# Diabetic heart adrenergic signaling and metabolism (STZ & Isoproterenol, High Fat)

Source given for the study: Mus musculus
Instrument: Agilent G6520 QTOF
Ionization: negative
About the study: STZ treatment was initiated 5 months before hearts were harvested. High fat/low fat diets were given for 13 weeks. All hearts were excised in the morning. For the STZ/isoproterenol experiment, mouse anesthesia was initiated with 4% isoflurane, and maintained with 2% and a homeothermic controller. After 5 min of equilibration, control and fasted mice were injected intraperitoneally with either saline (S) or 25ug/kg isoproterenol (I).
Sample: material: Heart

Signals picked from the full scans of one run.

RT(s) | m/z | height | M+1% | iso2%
1497 | 395.869 | 1.7e3 | - | -
1497 | 350.861 | 1.5e3 | 31 | -
1499 | 403.557 | 1.8e4 | 30 | -
1499 | 474.843 | 2.4e3 | - | -
1500 | 808.118 | 3.3e4 | 31 | 13
1500 | 263.006 | 4.8e3 | 18 | 10
1500 | 414.548 | 2.0e3 | 38 | -
1501 | 830.099 | 5.7e3 | 30 | 23
1501 | 194.913 | 3.6e3 | - | -
1501 | 534.810 | 1.8e3 | - | -
1501 | 456.833 | 1.5e3 | - | -
1501 | 395.867 | 1.4e3 | - | -
1506 | 194.934 | 2.4e3 | - | -
1507 | 370.870 | 1.4e3 | - | -
1523 | 311.908 | 1.6e3 | - | -
1525 | 194.924 | 2.0e3 | - | -
1527 | 257.925 | 2.6e3 | - | -
1527 | 294.891 | 1.4e3 | - | -
1529 | 318.886 | 1.3e3 | - | -
1530 | 196.905 | 1.9e3 | - | -
1533 | 338.897 | 1.8e3 | - | -
1543 | 194.921 | 2.8e3 | - | -
1543 | 174.956 | 2.5e3 | - | -
1544 | 371.538 | 2.2e3 | 38 | -
1545 | 136.937 | 5.0e3 | - | -
1545 | 744.085 | 4.4e3 | 31 | 10
1548 | 214.914 | 2.2e3 | - | -
1549 | 336.899 | 7.9e3 | - | -
1550 | 196.904 | 2.0e3 | - | -
1551 | 116.962 | 2.0e3 | - | -
1552 | 335.903 | 2.4e3 | - | -
1552 | 352.859 | 1.5e3 | - | -
1554 | 330.920 | 1.3e3 | - | -
1556 | 154.948 | 1.5e4 | - | -
1558 | 505.989 | 2.5e3 | - | -
1559 | 397.865 | 1.5e3 | - | -
1562 | 172.958 | 2.2e4 | - | -
1563 | 312.908 | 3.3e3 | - | -
1563 | 260.920 | 1.5e3 | - | -
1565 | 258.922 | 9.4e3 | - | -
1565 | 173.958 | 2.8e3 | - | -
1567 | 198.955 | 2.7e3 | - | -
1567 | 257.923 | 2.2e3 | - | -
1569 | 259.922 | 2.0e3 | - | -
1571 | 174.957 | 2.3e3 | - | -
1574 | 293.890 | 1.4e3 | - | -
1576 | 274.882 | 2.0e3 | - | -
1576 | 440.873 | 1.7e3 | - | -
1587 | 194.914 | 3.6e3 | - | -
1589 | 432.265 | 2.1e3 | - | -
1590 | 287.913 | 2.2e3 | - | -
1592 | 234.923 | 5.1e3 | - | -
1592 | 461.276 | 2.5e3 | - | -
1593 | 663.358 | 1.5e3 | - | -
1593 | 463.272 | 1.4e3 | - | -
1594 | 607.381 | 2.6e3 | - | -
1594 | 661.370 | 1.9e3 | - | -
1594 | 501.274 | 1.4e3 | - | -
1594 | 711.359 | 1.3e3 | - | -
1594 | 671.348 | 1.3e3 | - | -
1595 | 503.284 | 1.7e3 | - | -
1595 | 515.288 | 1.6e3 | - | -
1596 | 416.270 | 1.9e3 | - | -
1596 | 727.371 | 1.6e3 | - | -
1596 | 683.349 | 1.3e3 | - | -
1596 | 729.377 | 1.3e3 | 70 | 65
1597 | 407.281 | 4.1e3 | - | -
1597 | 699.382 | 2.8e3 | - | -
1597 | 673.368 | 2.2e3 | 54 | 63
1597 | 701.380 | 1.7e3 | 51 | -
1597 | 697.353 | 1.6e3 | - | -
1597 | 700.367 | 1.3e3 | - | -
1599 | 488.284 | 1.4e3 | - | -
1600 | 449.290 | 2.3e3 | - | -
1600 | 435.281 | 1.7e3 | - | -
1600 | 727.363 | 1.5e3 | 66 | -
1600 | 753.377 | 1.5e3 | - | -
1600 | 268.903 | 1.4e3 | - | -
1601 | 461.279 | 3.3e3 | - | -
1601 | 617.349 | 2.3e3 | - | -
1601 | 434.296 | 2.1e3 | - | -
1602 | 581.367 | 2.2e3 | - | -
1602 | 390.253 | 1.9e3 | - | -
1602 | 503.280 | 1.8e3 | - | -
1602 | 635.361 | 1.8e3 | - | -
1602 | 463.282 | 1.6e3 | - | -
1602 | 404.234 | 1.4e3 | - | -
1602 | 247.044 | 1.4e3 | - | -
1602 | 735.370 | 1.4e3 | - | -
1603 | 487.285 | 3.3e3 | - | -
1603 | 196.905 | 2.3e3 | - | -
1604 | 433.297 | 6.2e3 | - | -
1604 | 447.276 | 2.3e3 | - | -
1604 | 643.359 | 1.9e3 | - | -
1604 | 591.336 | 1.8e3 | 60 | 48
1605 | 242.178 | 1.6e3 | - | -
1606 | 290.062 | 1.9e3 | - | -
1606 | 435.284 | 1.7e3 | - | -
1608 | 157.124 | 3.3e3 | - | -
1608 | 489.282 | 2.2e3 | - | -
1609 | 325.034 | 1.2e4 | 19 | 39
1609 | 679.222 | 2.3e3 | 57 | 56
1609 | 309.104 | 2.0e3 | - | -
1609 | 563.121 | 1.4e3 | - | -
1610 | 211.081 | 4.5e4 | 17 | 5
1610 | 93.036 | 3.1e4 | 7 | -
1610 | 271.102 | 1.6e4 | 18 | -
1610 | 59.016 | 1.5e4 | - | -
1610 | 289.058 | 1.0e4 | - | -
1610 | 393.032 | 1.7e3 | - | -
1610 | 403.012 | 1.5e3 | 38 | -
1610 | 247.046 | 1.4e3 | - | -
1611 | 447.019 | 1.3e3 | 45 | 54
1614 | 248.974 | 5.0e3 | - | -
1614 | 399.054 | 2.1e3 | 30 | 50
1614 | 176.897 | 1.6e3 | - | -
1615 | 171.140 | 3.5e3 | 13 | -
1615 | 280.984 | 1.5e3 | - | -
1616 | 176.902 | 1.5e3 | - | -
1619 | 603.962 | 1.3e3 | - | -
1621 | 285.099 | 1.5e4 | 30 | 11
1622 | 380.977 | 4.5e3 | - | -
1622 | 444.976 | 2.0e3 | - | -
1625 | 430.975 | 5.4e3 | - | -
1626 | 494.970 | 2.4e3 | - | -
1626 | 199.171 | 1.7e3 | - | -
1626 | 1100.028 | 1.4e3 | - | -
1628 | 544.967 | 2.1e3 | - | -
1628 | 214.914 | 1.6e3 | - | -
1629 | 480.971 | 3.5e3 | - | -
1632 | 519.111 | 7.5e3 | 34 | 46
1632 | 312.909 | 2.2e3 | - | -
1633 | 530.968 | 1.4e3 | - | -
1634 | 265.149 | 1.2e4 | 16 | 8
1635 | 465.132 | 8.3e3 | - | -
1635 | 176.902 | 1.4e3 | - | -
1637 | 227.202 | 4.3e3 | 21 | -
1637 | 359.121 | 2.8e3 | 34 | -
1638 | 466.141 | 3.1e3 | - | -
1638 | 309.176 | 1.7e3 | - | -
1639 | 214.916 | 1.7e3 | - | -
1639 | 279.164 | 1.5e3 | - | -
1639 | 297.154 | 1.4e3 | - | -
1642 | 311.168 | 4.1e3 | - | -
1642 | 241.218 | 4.0e3 | - | -
1642 | 828.991 | 1.4e3 | - | -
1644 | 441.134 | 5.6e4 | 33 | 47
1644 | 421.228 | 1.3e4 | 26 | -
1644 | 543.101 | 3.2e3 | 53 | 50
1645 | 405.157 | 7.1e4 | 32 | 13
1645 | 293.180 | 5.1e3 | 20 | -
1646 | 427.139 | 2.3e3 | - | -
1648 | 325.185 | 5.4e3 | 28 | -
1651 | 255.234 | 2.3e4 | 19 | 2
1651 | 337.206 | 1.8e3 | - | -
1651 | 307.195 | 1.6e3 | - | -
1653 | 195.907 | 1.5e3 | - | -
1653 | 381.231 | 1.3e3 | - | -
1655 | 339.201 | 2.3e3 | - | -
1656 | 176.898 | 1.8e3 | - | -
1657 | 269.250 | 2.0e3 | 29 | -
1660 | 321.211 | 1.8e3 | - | -
1666 | 479.176 | 3.3e3 | 39 | -
1668 | 517.150 | 1.7e3 | - | -
1669 | 274.883 | 1.4e3 | - | -
1670 | 515.153 | 2.8e3 | - | -
1672 | 176.900 | 1.3e3 | - | -
1673 | 283.265 | 1.5e4 | 21 | 5
1675 | 176.897 | 1.7e3 | - | -
1678 | 407.276 | 1.4e3 | 37 | -
1683 | 263.005 | 2.2e3 | - | -
1687 | 289.060 | 1.4e3 | 26 | -
1701 | 392.292 | 2.3e3 | 30 | -
1701 | 601.235 | 2.2e3 | - | -
1701 | 367.244 | 1.7e3 | - | -
1704 | 263.007 | 2.0e3 | - | -
1705 | 332.271 | 2.9e3 | - | -
1706 | 599.233 | 8.8e3 | - | -
1707 | 391.290 | 6.3e3 | - | -
1708 | 635.210 | 9.4e3 | 50 | 58
1709 | 331.269 | 1.0e4 | - | -
1709 | 600.236 | 4.2e3 | - | -
1715 | 289.061 | 1.4e3 | - | -
1725 | 659.200 | 1.5e3 | - | -
1743 | 234.923 | 1.6e3 | - | -
1748 | 330.292 | 1.5e3 | - | -
1764 | 389.310 | 3.9e3 | 35 | -
1765 | 329.289 | 5.7e3 | - | -
1766 | 176.898 | 1.9e3 | - | -
1768 | 248.975 | 1.3e3 | - | -
1773 | 176.046 | 2.1e3 | - | -
1794 | 233.048 | 1.6e3 | - | -
1799 | 829.286 | 2.0e3 | 51 | 57
1799 | 793.309 | 1.6e3 | 64 | -
1800 | 233.045 | 1.5e3 | - | -
1800 | 247.049 | 1.4e3 | - | -
1822 | 247.050 | 1.5e3 | - | -
1827 | 248.973 | 1.4e3 | - | -
1829 | 176.046 | 2.1e3 | - | -
1830 | 674.485 | 1.5e3 | - | -
1835 | 312.908 | 1.7e3 | - | -
1837 | 211.080 | 2.2e3 | - | -
1839 | 195.907 | 1.6e3 | - | -
1841 | 176.902 | 1.4e3 | - | -
1845 | 233.046 | 1.6e3 | - | -
1848 | 247.049 | 1.4e3 | - | -
1856 | 312.910 | 1.4e3 | - | -
1862 | 247.047 | 1.7e3 | - | -
1880 | 255.233 | 3.2e3 | - | -
1881 | 233.042 | 1.3e3 | - | -
1884 | 195.907 | 1.4e3 | - | -
1890 | 289.060 | 1.6e3 | - | -
1895 | 247.046 | 1.7e3 | - | -
1899 | 233.044 | 1.6e3 | - | -
1903 | 248.975 | 1.3e3 | - | -
1903 | 289.061 | 1.3e3 | - | -
1912 | 259.922 | 1.3e3 | - | -
1918 | 211.080 | 2.0e3 | - | -
1931 | 247.049 | 1.5e3 | - | -
1941 | 233.001 | 1.5e3 | - | -
1947 | 247.051 | 1.5e3 | - | -
1947 | 233.045 | 1.3e3 | - | -
1953 | 248.976 | 1.4e3 | - | -
1954 | 176.896 | 1.3e3 | - | -
1956 | 233.002 | 1.5e3 | - | -
1961 | 136.936 | 1.4e3 | - | -
1967 | 116.960 | 1.4e3 | - | -
1975 | 211.080 | 1.9e3 | - | -
1977 | 233.000 | 1.5e3 | - | -
1980 | 233.043 | 1.5e3 | - | -
1991 | 422.231 | 1.5e3 | - | -
2000 | 286.915 | 1.5e3 | - | -
2002 | 286.912 | 1.6e3 | - | -
2017 | 233.045 | 1.4e3 | - | -
2019 | 195.907 | 1.4e3 | - | -
2020 | 959.970 | 1.5e3 | - | -
2038 | 286.913 | 1.4e3 | - | -
2051 | 289.060 | 1.6e3 | 28 | -
2053 | 336.899 | 1.4e3 | - | -
2054 | 233.044 | 1.4e3 | - | -
